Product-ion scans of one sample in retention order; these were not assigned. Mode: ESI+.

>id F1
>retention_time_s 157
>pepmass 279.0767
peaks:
(92.0150 29)
(95.0261 6)
(108.0124 63)
(122.0415 9)
(124.0573 100)
(125.0602 5)
(155.9858 40)
(186.0108 30)
(204.0233 43)
(213.0939 20)
(279.0765 9)

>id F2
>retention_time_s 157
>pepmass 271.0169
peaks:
(64.9995 4)
(92.0150 50)
(108.0124 100)
(109.0159 5)
(110.0283 6)
(115.9971 12)
(155.9857 69)

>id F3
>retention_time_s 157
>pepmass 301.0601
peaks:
(92.0146 6)
(108.0130 11)
(130.9716 8)
(145.0333 14)
(148.9870 8)
(155.9861 13)
(164.9594 7)
(204.0228 4)
(207.9957 6)
(226.0075 14)
(279.0722 4)
(301.0592 100)

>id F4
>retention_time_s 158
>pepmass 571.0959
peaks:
(293.0008 16)
(301.0598 100)
(302.0629 16)
(303.0584 6)

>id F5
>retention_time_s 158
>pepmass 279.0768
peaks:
(92.0149 30)
(95.0264 6)
(108.0125 64)
(122.0414 9)
(124.0574 100)
(125.0606 5)
(155.9859 35)
(186.0109 26)
(204.0233 42)
(213.0939 18)
(279.0764 7)

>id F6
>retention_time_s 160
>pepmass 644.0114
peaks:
(323.2026 5)
(401.0202 9)
(622.0267 15)
(644.0133 100)

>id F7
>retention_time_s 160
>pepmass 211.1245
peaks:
(68.0104 7)
(70.0264 36)
(86.0615 20)
(92.9870 8)
(96.0465 8)
(98.0271 45)
(104.9801 13)
(111.9957 7)
(114.0600 44)
(116.9820 8)
(122.9938 24)
(127.0579 13)
(130.9725 18)
(134.9948 7)
(138.1004 64)
(139.1031 9)
(153.0395 19)
(154.0474 100)
(155.1283 17)
(166.0986 10)
(183.1270 44)
(211.1239 97)

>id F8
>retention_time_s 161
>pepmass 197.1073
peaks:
(70.0267 42)
(72.0432 16)
(92.9857 5)
(98.0270 48)
(98.9410 8)
(100.0424 12)
(109.0521 5)
(124.0823 45)
(124.9906 6)
(126.0496 10)
(130.9698 6)
(132.9299 11)
(136.9928 6)
(141.1102 14)
(142.9282 4)
(150.9426 6)
(153.0416 24)
(154.0480 100)
(169.1096 28)
(180.0783 9)
(197.1066 45)

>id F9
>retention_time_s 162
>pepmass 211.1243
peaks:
(70.0261 57)
(72.0057 13)
(86.0606 35)
(98.0266 54)
(100.9864 7)
(104.9811 12)
(110.0294 9)
(114.0602 27)
(116.9817 19)
(122.9939 18)
(127.0572 14)
(130.9732 11)
(134.9942 20)
(137.0426 10)
(138.1001 100)
(152.0809 7)
(153.0401 25)
(154.0481 99)
(155.1308 13)
(183.1274 48)
(197.1078 7)
(211.1239 87)

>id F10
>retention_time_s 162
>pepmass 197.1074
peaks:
(68.0106 5)
(70.0265 62)
(72.0426 22)
(98.0262 54)
(98.9427 17)
(100.0420 13)
(106.9761 7)
(109.0557 5)
(111.9951 12)
(120.9784 5)
(124.0821 45)
(124.9899 15)
(125.0831 5)
(132.9309 7)
(141.1113 23)
(150.9416 16)
(152.0810 6)
(153.0416 18)
(154.0475 100)
(155.0547 6)
(169.1079 40)
(197.1075 48)

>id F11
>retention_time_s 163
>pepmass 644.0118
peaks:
(211.1214 5)
(223.0253 7)
(355.1507 6)
(622.0281 11)
(644.0091 100)

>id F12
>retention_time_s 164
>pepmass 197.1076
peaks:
(70.0268 45)
(72.0423 13)
(97.0084 6)
(98.0273 32)
(100.0419 6)
(111.9946 4)
(124.0816 53)
(124.9893 7)
(127.0575 5)
(132.9298 7)
(136.9900 5)
(141.1113 14)
(153.0408 19)
(154.0476 100)
(155.0520 6)
(155.9491 4)
(158.0087 4)
(169.1104 30)
(197.1059 32)

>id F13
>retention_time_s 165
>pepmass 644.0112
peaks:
(148.9851 7)
(217.0990 5)
(314.1534 13)
(644.0096 100)

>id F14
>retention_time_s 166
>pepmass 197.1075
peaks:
(70.0256 27)
(72.0425 20)
(98.0267 39)
(98.9423 5)
(100.0425 17)
(106.9751 7)
(108.0211 5)
(124.0822 58)
(124.9880 11)
(126.0480 10)
(132.9298 10)
(136.9931 8)
(141.1100 8)
(150.9429 7)
(152.0785 8)
(153.0387 21)
(154.0480 100)
(155.0536 9)
(156.0509 6)
(169.1099 39)
(173.9614 5)
(197.1075 44)

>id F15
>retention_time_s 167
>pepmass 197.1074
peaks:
(70.0262 48)
(72.0434 9)
(92.9848 6)
(98.0265 43)
(98.9693 5)
(100.0419 7)
(106.9767 5)
(111.9953 11)
(116.9534 4)
(124.0823 38)
(124.9897 8)
(126.0490 4)
(130.9754 4)
(137.0424 7)
(141.1109 8)
(148.9843 4)
(150.9444 5)
(153.0394 20)
(154.0481 100)
(155.0532 8)
(169.1094 31)
(197.1070 43)

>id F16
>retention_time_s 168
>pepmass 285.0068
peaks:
(64.9992 5)
(92.0150 50)
(108.0124 100)
(109.0158 5)
(110.0287 6)
(129.9878 11)
(155.9859 84)

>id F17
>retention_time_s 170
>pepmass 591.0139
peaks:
(155.9860 22)
(285.0071 12)
(306.9900 100)
(307.9924 13)
(308.9872 31)
(322.9579 4)
(325.0009 4)
(340.9677 4)
(358.9792 11)
(376.9907 10)

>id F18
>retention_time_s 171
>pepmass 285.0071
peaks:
(64.9993 5)
(92.0148 51)
(108.0125 100)
(109.0162 5)
(110.0282 5)
(129.9879 9)
(155.9858 67)

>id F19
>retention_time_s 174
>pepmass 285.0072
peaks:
(64.9995 6)
(92.0146 50)
(108.0123 100)
(109.0157 5)
(110.0331 5)
(129.9875 9)
(130.9728 13)
(148.9863 8)
(155.9854 56)
(190.9995 4)

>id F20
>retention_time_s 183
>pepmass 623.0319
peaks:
(125.9616 4)
(287.9337 4)
(289.9300 7)
(290.9140 5)
(291.9242 4)
(329.9465 5)
(331.9424 13)
(333.9373 4)
(351.9505 10)
(353.9471 5)
(393.9639 23)
(395.9582 4)
(413.9694 16)
(415.9665 13)
(455.9818 22)
(457.9788 6)
(475.9883 25)
(477.9849 38)
(540.0035 100)
(541.0065 8)
(558.0148 33)
(623.0318 86)

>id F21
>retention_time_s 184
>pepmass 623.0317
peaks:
(269.9207 4)
(289.9297 7)
(291.9248 4)
(329.9480 4)
(331.9433 11)
(351.9503 9)
(353.9458 5)
(373.9556 5)
(393.9627 24)
(395.9580 5)
(413.9697 15)
(415.9645 13)
(455.9822 21)
(457.9780 6)
(475.9893 21)
(477.9848 39)
(540.0040 100)
(541.0064 9)
(558.0150 31)
(623.0314 91)

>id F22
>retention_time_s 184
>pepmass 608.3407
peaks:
(70.0266 13)
(116.0402 11)
(183.1271 70)
(184.1324 8)
(195.0910 20)
(211.1246 43)
(212.1268 5)
(229.1372 5)
(255.1274 8)
(283.1268 26)
(320.1481 100)
(321.1532 16)
(326.1945 23)
(327.2005 8)
(352.1861 7)
(380.1841 27)
(381.1917 5)
(405.2410 8)
(433.2356 12)
(434.2377 6)
(465.2775 14)
(493.2687 11)

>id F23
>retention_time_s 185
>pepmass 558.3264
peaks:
(130.9728 6)
(171.1260 13)
(195.0914 6)
(263.1237 81)
(264.1279 15)
(360.1815 100)
(361.1858 28)
(388.8860 4)

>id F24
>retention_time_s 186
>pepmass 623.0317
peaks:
(269.9221 6)
(287.9338 5)
(289.9290 8)
(290.9147 5)
(291.9256 4)
(329.9465 5)
(331.9421 14)
(351.9506 8)
(353.9455 6)
(373.9554 5)
(393.9629 25)
(395.9582 5)
(413.9703 15)
(415.9669 13)
(455.9822 20)
(457.9765 7)
(475.9893 24)
(477.9856 38)
(540.0036 100)
(541.0048 10)
(558.0148 33)
(623.0312 86)

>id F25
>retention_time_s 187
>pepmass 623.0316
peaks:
(287.9338 4)
(289.9300 8)
(290.9134 4)
(291.9249 5)
(329.9473 4)
(331.9429 13)
(333.9390 4)
(351.9502 10)
(353.9467 5)
(373.9548 4)
(393.9633 25)
(413.9709 14)
(415.9654 15)
(455.9818 21)
(457.9796 6)
(475.9896 23)
(477.9860 39)
(540.0040 100)
(541.0066 9)
(558.0140 29)
(623.0320 86)

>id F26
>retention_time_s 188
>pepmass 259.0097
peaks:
(98.9421 18)
(100.9573 4)
(112.9613 12)
(130.9729 100)
(134.9675 4)
(136.9905 5)
(148.9863 56)
(154.0470 5)
(166.9555 11)
(166.9977 15)
(184.9661 6)
(223.0327 6)

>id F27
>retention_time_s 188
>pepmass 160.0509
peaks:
(83.9793 17)
(92.9860 22)
(94.9821 5)
(98.9413 5)
(98.9878 8)
(103.0194 5)
(111.9959 10)
(112.9592 5)
(115.0234 19)
(117.0266 11)
(121.0024 8)
(129.0282 5)
(130.0369 100)
(130.9733 8)
(131.0420 13)
(132.0524 22)
(142.0399 6)
(143.0451 24)
(148.9878 6)
(158.0360 9)
(160.0507 23)

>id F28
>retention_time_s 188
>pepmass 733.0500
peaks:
(115.0060 10)
(130.9730 25)
(148.9867 17)
(166.9983 7)
(377.0089 31)
(386.0139 5)
(602.0271 7)
(622.0292 55)
(623.0294 7)
(644.0099 100)
(645.0142 13)

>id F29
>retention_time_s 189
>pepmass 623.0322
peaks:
(269.9225 5)
(287.9332 5)
(289.9293 7)
(290.9143 5)
(291.9235 4)
(331.9427 11)
(333.9391 4)
(351.9498 9)
(353.9454 5)
(373.9570 4)
(393.9632 23)
(413.9699 16)
(415.9654 14)
(455.9823 21)
(457.9760 6)
(475.9889 21)
(477.9847 39)
(478.9858 4)
(540.0037 100)
(541.0056 9)
(558.0147 33)
(623.0320 88)

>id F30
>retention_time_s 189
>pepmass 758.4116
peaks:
(199.0880 9)
(205.0204 4)
(217.1139 16)
(218.1151 6)
(227.0854 27)
(245.1113 13)
(247.1158 5)
(268.1493 10)
(326.1605 5)
(344.1715 100)
(345.1745 17)
(387.2311 5)
(588.3022 23)
(589.3030 10)
(590.3064 6)
(622.0368 8)
(659.3392 5)
(758.4105 10)

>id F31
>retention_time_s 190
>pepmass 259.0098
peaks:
(74.8929 4)
(98.9415 11)
(100.9573 5)
(112.9600 10)
(116.9539 4)
(130.9732 100)
(148.9853 55)
(155.0032 4)
(155.9503 4)
(166.9536 9)
(166.9992 22)
(177.0111 10)
(184.9668 12)
(223.0310 4)

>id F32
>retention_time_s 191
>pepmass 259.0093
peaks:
(98.9410 17)
(107.0175 4)
(112.9584 12)
(116.9562 9)
(130.9729 100)
(134.9657 5)
(148.9858 63)
(166.9535 4)
(166.9984 18)
(177.0109 8)
(184.9668 7)
(197.1106 8)

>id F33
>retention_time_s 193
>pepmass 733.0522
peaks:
(115.0051 7)
(130.9730 27)
(148.9858 18)
(166.9992 8)
(377.0063 34)
(386.0125 9)
(397.0208 5)
(602.0203 7)
(622.0283 63)
(623.0328 8)
(644.0094 100)
(645.0123 13)

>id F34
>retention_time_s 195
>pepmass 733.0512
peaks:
(112.9605 4)
(115.0046 8)
(130.9729 31)
(148.9861 10)
(166.9998 6)
(377.0078 44)
(386.0154 8)
(397.0196 4)
(602.0169 7)
(622.0280 71)
(623.0333 9)
(644.0093 100)
(645.0162 13)

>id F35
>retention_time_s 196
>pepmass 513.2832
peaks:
(70.0267 19)
(120.0500 23)
(130.9740 7)
(148.9832 9)
(167.0964 9)
(171.1255 23)
(172.1292 7)
(181.0755 8)
(195.0920 10)
(199.1246 11)
(209.0707 11)
(217.1144 16)
(245.0976 100)
(246.0993 16)
(342.1704 30)
(343.1743 12)
(427.2654 12)
(455.2595 21)
(456.2620 7)
(472.2852 15)
(473.2894 9)
(486.2659 7)

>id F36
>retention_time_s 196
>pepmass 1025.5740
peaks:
(245.1015 6)
(342.1700 14)
(373.1621 5)
(455.2583 11)
(456.2625 6)
(486.2630 4)
(555.3264 5)
(583.3220 44)
(584.3284 13)
(653.4016 6)
(654.4011 7)
(682.4041 5)
(781.4619 39)
(782.4676 24)
(783.4603 6)
(810.4222 5)
(827.4332 100)
(828.4317 46)
(829.4274 13)
(1025.5693 38)

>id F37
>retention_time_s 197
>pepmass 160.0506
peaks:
(83.9791 6)
(92.9861 31)
(98.9430 13)
(103.0212 8)
(111.9954 12)
(112.9605 6)
(115.0231 12)
(116.9573 4)
(117.0272 16)
(120.0240 4)
(130.0363 100)
(130.9728 8)
(131.0401 11)
(132.0513 15)
(142.0383 5)
(143.0464 10)
(160.0513 21)

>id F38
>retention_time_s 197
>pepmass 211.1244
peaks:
(70.0270 55)
(72.0066 11)
(86.0614 17)
(92.9847 6)
(98.0278 55)
(104.9809 13)
(114.0614 32)
(122.9927 12)
(127.0569 9)
(130.9715 13)
(134.9964 9)
(138.0997 70)
(140.1156 6)
(148.9827 6)
(153.0380 8)
(154.0483 100)
(155.0540 12)
(155.1284 12)
(183.1269 35)
(184.1300 6)
(209.1164 7)
(211.1238 94)

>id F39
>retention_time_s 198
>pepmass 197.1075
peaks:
(70.0261 42)
(72.0431 18)
(98.0270 61)
(98.9423 7)
(99.0587 6)
(100.0423 19)
(124.0822 53)
(125.0856 6)
(126.0486 10)
(132.9308 18)
(137.0432 5)
(141.1121 12)
(142.1144 5)
(146.9953 8)
(152.0807 10)
(153.0398 15)
(154.0475 100)
(155.0519 6)
(169.1099 51)
(170.1141 9)
(180.0791 12)
(197.1076 43)

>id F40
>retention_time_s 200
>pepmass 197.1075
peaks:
(70.0268 30)
(72.0409 11)
(92.9858 5)
(98.0264 31)
(100.0412 9)
(111.9946 5)
(124.0820 41)
(124.9896 11)
(126.0472 5)
(130.9718 6)
(132.9304 11)
(137.0440 9)
(141.1096 13)
(150.9432 5)
(152.0808 8)
(153.0400 18)
(154.0470 100)
(155.0530 9)
(169.1081 28)
(180.0800 6)
(197.1061 32)

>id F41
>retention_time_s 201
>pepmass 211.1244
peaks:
(70.0262 53)
(86.0616 27)
(92.9858 7)
(98.0265 52)
(99.0288 5)
(100.0436 7)
(111.9948 13)
(114.0600 26)
(122.9934 17)
(130.9730 14)
(134.9921 7)
(137.0413 5)
(138.1008 87)
(140.1157 6)
(148.9855 7)
(153.0411 16)
(154.0478 100)
(155.1284 14)
(166.0994 12)
(183.1263 36)
(211.1240 57)

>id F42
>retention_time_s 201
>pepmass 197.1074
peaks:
(70.0261 26)
(72.0423 13)
(92.9844 4)
(98.0257 39)
(100.0427 5)
(111.9925 5)
(124.0823 32)
(132.9300 10)
(141.1114 12)
(150.9418 6)
(153.0400 12)
(154.0476 100)
(155.0488 7)
(169.1114 32)
(170.1089 4)
(197.1072 43)

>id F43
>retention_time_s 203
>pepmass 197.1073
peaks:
(70.0268 30)
(72.0428 22)
(98.0261 53)
(100.0431 6)
(111.9945 9)
(113.0401 4)
(124.0828 48)
(124.9919 6)
(132.9294 10)
(136.9915 7)
(137.0445 9)
(141.1125 16)
(153.0395 22)
(154.0479 100)
(155.0546 8)
(169.1103 38)
(195.0910 7)
(197.1076 45)

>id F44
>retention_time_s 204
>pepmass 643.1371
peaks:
(333.0523 100)
(334.0548 22)
(335.0497 5)
(385.0438 4)

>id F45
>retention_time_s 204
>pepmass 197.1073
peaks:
(70.0262 43)
(72.0433 14)
(98.0258 48)
(98.9410 6)
(100.0435 13)
(106.9776 6)
(111.9987 9)
(124.0827 47)
(130.9728 11)
(137.0444 5)
(141.1095 10)
(142.9305 4)
(148.9867 5)
(150.9444 5)
(153.0414 23)
(154.0483 100)
(155.0048 4)
(155.0541 8)
(169.1100 37)
(180.0796 7)
(197.1074 41)

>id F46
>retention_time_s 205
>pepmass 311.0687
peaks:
(92.0147 21)
(108.0121 40)
(141.0259 5)
(154.0358 12)
(155.0438 6)
(155.9856 33)
(156.0513 100)
(157.0544 6)
(173.0347 10)
(218.0037 8)
(230.0607 6)
(245.0855 12)
(311.0687 12)

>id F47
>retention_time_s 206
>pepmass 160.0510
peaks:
(74.9714 11)
(82.9426 5)
(83.9793 9)
(85.9747 6)
(92.9855 45)
(98.9430 5)
(111.9966 26)
(112.9589 8)
(115.0215 26)
(117.0247 16)
(118.0339 7)
(129.0262 5)
(130.0364 100)
(130.9741 16)
(131.0387 10)
(132.0513 33)
(133.0518 6)
(142.0403 7)
(143.0458 35)
(148.9846 9)
(158.0349 6)
(160.0506 35)

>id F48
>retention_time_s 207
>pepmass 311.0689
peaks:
(92.0156 17)
(108.0128 44)
(127.0227 5)
(130.9720 8)
(148.9833 7)
(154.0354 11)
(155.0421 5)
(155.9859 29)
(156.0509 100)
(173.0339 10)
(218.0021 9)
(230.0618 5)
(238.0676 4)
(245.0848 11)
(282.0627 5)
(311.0721 12)

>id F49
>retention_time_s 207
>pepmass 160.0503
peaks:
(56.9262 4)
(74.9717 5)
(82.9434 4)
(83.9803 15)
(91.0190 4)
(92.9858 36)
(94.9822 5)
(98.9877 9)
(111.9965 22)
(112.9594 10)
(115.0224 19)
(116.9561 4)
(117.0264 26)
(120.0248 7)
(130.0367 100)
(130.9730 11)
(131.0421 18)
(132.0527 21)
(142.0370 5)
(143.0450 23)
(160.0494 16)

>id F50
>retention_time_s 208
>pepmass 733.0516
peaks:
(115.0056 8)
(130.9728 21)
(148.9854 14)
(166.9980 10)
(377.0089 24)
(602.0226 7)
(622.0295 54)
(623.0324 8)
(644.0103 100)
(645.0112 8)

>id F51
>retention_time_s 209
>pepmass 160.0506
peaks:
(74.9718 6)
(82.9431 7)
(83.9785 5)
(89.9803 5)
(92.9854 25)
(103.0236 6)
(111.9984 13)
(112.9595 5)
(115.0229 16)
(117.0271 12)
(130.0364 100)
(130.9710 6)
(131.0417 12)
(132.0518 11)
(142.0389 8)
(143.0462 27)
(160.0507 32)

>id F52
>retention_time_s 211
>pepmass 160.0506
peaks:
(82.9451 9)
(83.9798 14)
(92.9860 35)
(98.9446 7)
(100.9562 5)
(111.9970 10)
(112.9614 9)
(115.0235 23)
(116.9551 6)
(117.0271 21)
(121.0055 5)
(130.0370 100)
(130.9745 5)
(131.0404 5)
(132.0527 17)
(143.0454 34)
(144.0508 7)
(148.9854 6)
(158.0367 11)
(160.0503 38)

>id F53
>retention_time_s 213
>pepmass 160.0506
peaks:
(82.9452 6)
(83.9783 5)
(92.9867 24)
(98.9410 5)
(103.0226 8)
(105.0392 5)
(112.9593 10)
(115.0238 16)
(116.0263 7)
(117.0278 9)
(130.0362 100)
(130.9735 6)
(131.0416 16)
(132.0525 13)
(142.0396 7)
(143.0453 23)
(144.0494 7)
(148.9874 7)
(158.0344 10)
(160.0488 26)

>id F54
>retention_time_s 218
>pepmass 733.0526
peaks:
(115.0057 7)
(130.9728 22)
(148.9861 13)
(166.9974 4)
(377.0084 28)
(386.0137 6)
(602.0229 5)
(622.0292 46)
(623.0343 8)
(644.0119 100)
(645.0121 14)

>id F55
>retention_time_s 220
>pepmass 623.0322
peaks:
(269.9220 4)
(287.9343 5)
(289.9291 7)
(290.9139 5)
(331.9434 14)
(333.9384 4)
(351.9504 9)
(353.9464 5)
(373.9555 5)
(393.9628 23)
(395.9581 4)
(413.9701 14)
(415.9650 13)
(455.9835 21)
(457.9778 7)
(475.9893 22)
(477.9850 41)
(540.0033 100)
(541.0062 8)
(558.0154 33)
(623.0312 93)

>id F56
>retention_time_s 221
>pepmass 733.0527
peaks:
(115.0049 8)
(130.9745 18)
(148.9853 12)
(377.0066 22)
(622.0283 33)
(623.0284 7)
(644.0097 100)
(645.0152 14)

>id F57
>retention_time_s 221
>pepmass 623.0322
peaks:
(287.9330 5)
(289.9295 8)
(291.9259 5)
(329.9465 5)
(331.9427 14)
(333.9374 4)
(351.9503 8)
(353.9453 5)
(373.9552 5)
(393.9627 25)
(395.9602 5)
(413.9699 16)
(415.9649 15)
(455.9816 22)
(457.9781 6)
(475.9895 22)
(477.9850 41)
(540.0038 100)
(541.0053 9)
(558.0148 33)
(623.0316 93)

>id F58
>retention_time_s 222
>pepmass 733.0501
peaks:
(115.0059 6)
(130.9732 21)
(148.9859 16)
(166.9982 5)
(377.0078 22)
(386.0142 4)
(602.0214 5)
(622.0304 47)
(623.0310 7)
(644.0118 100)
(645.0192 11)

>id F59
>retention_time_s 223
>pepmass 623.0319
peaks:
(269.9226 5)
(287.9341 5)
(289.9286 7)
(290.9149 5)
(291.9262 5)
(329.9472 4)
(331.9438 13)
(351.9493 8)
(353.9455 6)
(373.9565 5)
(393.9626 24)
(395.9594 5)
(413.9702 16)
(415.9665 16)
(455.9821 20)
(457.9768 7)
(475.9887 23)
(477.9845 40)
(540.0037 100)
(541.0074 9)
(558.0153 33)
(623.0321 91)

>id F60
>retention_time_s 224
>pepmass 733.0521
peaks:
(115.0050 5)
(130.9724 17)
(148.9846 8)
(166.9996 5)
(377.0079 25)
(602.0248 5)
(622.0280 37)
(623.0292 9)
(644.0099 100)
(645.0139 9)

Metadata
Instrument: impact HD
Study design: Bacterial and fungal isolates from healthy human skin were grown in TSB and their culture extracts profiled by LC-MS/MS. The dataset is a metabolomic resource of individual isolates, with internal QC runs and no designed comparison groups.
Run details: run type: pooled QC
Data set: Human Skin Microbiome Isolates
